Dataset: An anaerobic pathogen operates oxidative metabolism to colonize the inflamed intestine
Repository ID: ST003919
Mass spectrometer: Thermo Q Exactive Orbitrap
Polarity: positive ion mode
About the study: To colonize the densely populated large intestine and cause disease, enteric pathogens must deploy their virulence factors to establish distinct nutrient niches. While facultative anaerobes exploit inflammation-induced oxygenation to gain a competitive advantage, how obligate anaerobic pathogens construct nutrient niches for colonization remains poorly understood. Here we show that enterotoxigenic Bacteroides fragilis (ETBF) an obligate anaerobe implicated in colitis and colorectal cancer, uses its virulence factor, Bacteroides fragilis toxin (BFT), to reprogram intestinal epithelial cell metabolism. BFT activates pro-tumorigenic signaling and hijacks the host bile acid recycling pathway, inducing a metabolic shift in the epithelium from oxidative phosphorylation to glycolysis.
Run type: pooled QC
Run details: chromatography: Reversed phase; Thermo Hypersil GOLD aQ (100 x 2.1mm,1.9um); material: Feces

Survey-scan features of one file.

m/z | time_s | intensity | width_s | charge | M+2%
87.0808 | 1110 | 7.8e5 | 10 | - | -
90.5262 | 1110 | 7.3e5 | 22 | - | -
112.0178 | 1110 | 4.9e5 | 20 | - | -
118.0862 | 1111 | 1.8e6 | 27 | - | -
107.9668 | 1111 | 6.8e5 | 10 | - | -
99.0555 | 1111 | 5.2e5 | 32 | - | -
297.2424 | 1113 | 1.1e6 | 7 | 1 | -
319.2243 | 1113 | 3.0e5 | 7 | - | -
111.0201 | 1117 | 1.2e6 | 15 | - | -
81.5210 | 1117 | 3.8e5 | 23 | - | -
102.1278 | 1120 | 7.1e5 | 46 | - | -
107.9668 | 1120 | 6.7e5 | 9 | - | -
228.2322 | 1121 | 4.0e5 | 7 | 1 | -
283.2630 | 1123 | 6.8e5 | 6 | 1 | -
112.0178 | 1124 | 5.1e5 | 12 | - | -
111.0201 | 1126 | 1.3e6 | 11 | - | -
510.3637 | 1126 | 1.0e6 | 4 | 1 | -
90.5262 | 1126 | 7.5e5 | 7 | - | -
87.0808 | 1126 | 7.4e5 | 18 | - | -
515.3189 | 1126 | 4.0e5 | 4 | - | -
441.3725 | 1132 | 5.7e5 | 5 | - | -
80.0498 | 1134 | 1.7e6 | 11 | - | -
92.0372 | 1135 | 9.1e5 | 5 | - | -
87.0808 | 1138 | 7.6e5 | 28 | - | -
90.5262 | 1138 | 7.4e5 | 11 | - | -
81.5211 | 1138 | 4.1e5 | 8 | - | -
556.4418 | 1138 | 3.4e5 | 8 | 1 | -
118.0861 | 1139 | 1.6e6 | 8 | - | -
111.0201 | 1139 | 1.3e6 | 10 | - | -
102.0339 | 1139 | 6.5e5 | 28 | - | -
99.0555 | 1139 | 5.2e5 | 20 | - | -
512.4158 | 1139 | 4.2e5 | 8 | 1 | 7
199.1693 | 1141 | 6.7e5 | 6 | - | -
259.2056 | 1142 | 9.5e5 | 6 | 1 | -
468.3895 | 1142 | 4.5e5 | 9 | 1 | -
424.3631 | 1144 | 4.6e5 | 9 | 1 | -
380.3368 | 1144 | 4.4e5 | 11 | 1 | -
336.3106 | 1144 | 3.6e5 | 9 | 1 | -
107.9668 | 1145 | 6.7e5 | 31 | - | -
403.2325 | 1147 | 3.4e5 | 6 | - | -
111.0201 | 1153 | 1.4e6 | 31 | - | -
428.1986 | 1153 | 5.9e5 | 7 | 1 | -
400.1672 | 1153 | 3.8e5 | 7 | 1 | -
80.0498 | 1154 | 1.7e6 | 28 | - | -
92.0372 | 1154 | 1.0e6 | 14 | - | -
90.5262 | 1154 | 7.9e5 | 23 | - | -
383.1405 | 1154 | 5.9e5 | 7 | 1 | -
112.0178 | 1154 | 5.6e5 | 33 | - | -
81.5211 | 1154 | 4.3e5 | 17 | - | -
485.2874 | 1154 | 3.4e5 | 7 | 1 | -
482.3241 | 1157 | 1.2e6 | 6 | 1 | -
439.3570 | 1157 | 7.7e5 | 6 | 1 | -
102.1278 | 1157 | 5.3e5 | 17 | - | -
99.0555 | 1159 | 5.2e5 | 15 | - | -
94.0453 | 1162 | 3.1e5 | 24 | - | -
92.0372 | 1163 | 1.0e6 | 9 | - | -
87.0808 | 1163 | 7.6e5 | 11 | - | -
336.3106 | 1163 | 3.2e5 | 7 | 1 | -
228.2323 | 1166 | 2.1e6 | 7 | 1 | -
102.1278 | 1166 | 4.9e5 | 15 | - | -
367.1328 | 1171 | 1.0e6 | 6 | 1 | 3
87.0808 | 1174 | 7.0e5 | 7 | - | -
99.0555 | 1174 | 5.5e5 | 4 | - | -
81.5211 | 1175 | 4.2e5 | 12 | - | -
118.0862 | 1177 | 1.8e6 | 36 | - | -
92.0372 | 1177 | 1.0e6 | 14 | - | -
102.0340 | 1177 | 6.7e5 | 15 | - | -
524.3712 | 1177 | 4.0e5 | 9 | 1 | 7
110.0200 | 1177 | 3.3e5 | 18 | - | -
74.0964 | 1180 | 1.9e6 | 35 | - | -
110.0200 | 1183 | 3.6e5 | 9 | - | -
99.0555 | 1185 | 5.9e5 | 29 | - | -
74.0600 | 1185 | 4.7e5 | 105 | - | -
102.1278 | 1185 | 4.7e5 | 12 | - | -
112.0178 | 1186 | 6.3e5 | 26 | - | -
92.0372 | 1188 | 9.9e5 | 17 | - | -
111.0202 | 1189 | 1.7e6 | 17 | - | -
87.0809 | 1189 | 7.6e5 | 17 | - | -
102.0340 | 1189 | 7.6e5 | 21 | - | -
83.0609 | 1191 | 1.8e6 | 21 | - | -
90.5262 | 1191 | 7.7e5 | 14 | - | -
526.4314 | 1191 | 5.2e5 | 12 | 1 | 7
570.4575 | 1191 | 4.2e5 | 12 | 1 | -
80.0498 | 1192 | 1.7e6 | 18 | - | -
87.0808 | 1194 | 7.5e5 | 15 | - | -
102.1278 | 1194 | 4.5e5 | 46 | - | -
352.3209 | 1194 | 3.8e5 | 8 | 1 | -
118.0862 | 1195 | 1.7e6 | 28 | - | -
438.3788 | 1195 | 7.0e5 | 12 | - | -
480.1571 | 1195 | 6.1e5 | 6 | 1 | 26
463.1304 | 1195 | 4.7e5 | 6 | 1 | 22
81.5211 | 1195 | 4.3e5 | 11 | - | -
485.1125 | 1195 | 4.0e5 | 6 | - | -
394.3527 | 1197 | 6.1e5 | 12 | 1 | 4
482.4051 | 1197 | 6.1e5 | 12 | - | -
92.0372 | 1198 | 9.7e5 | 6 | - | -
350.3263 | 1198 | 4.7e5 | 12 | 1 | -
526.3139 | 1203 | 6.0e5 | 9 | 1 | -
111.0201 | 1205 | 1.5e6 | 9 | - | -
507.1404 | 1205 | 8.1e5 | 6 | 1 | 7
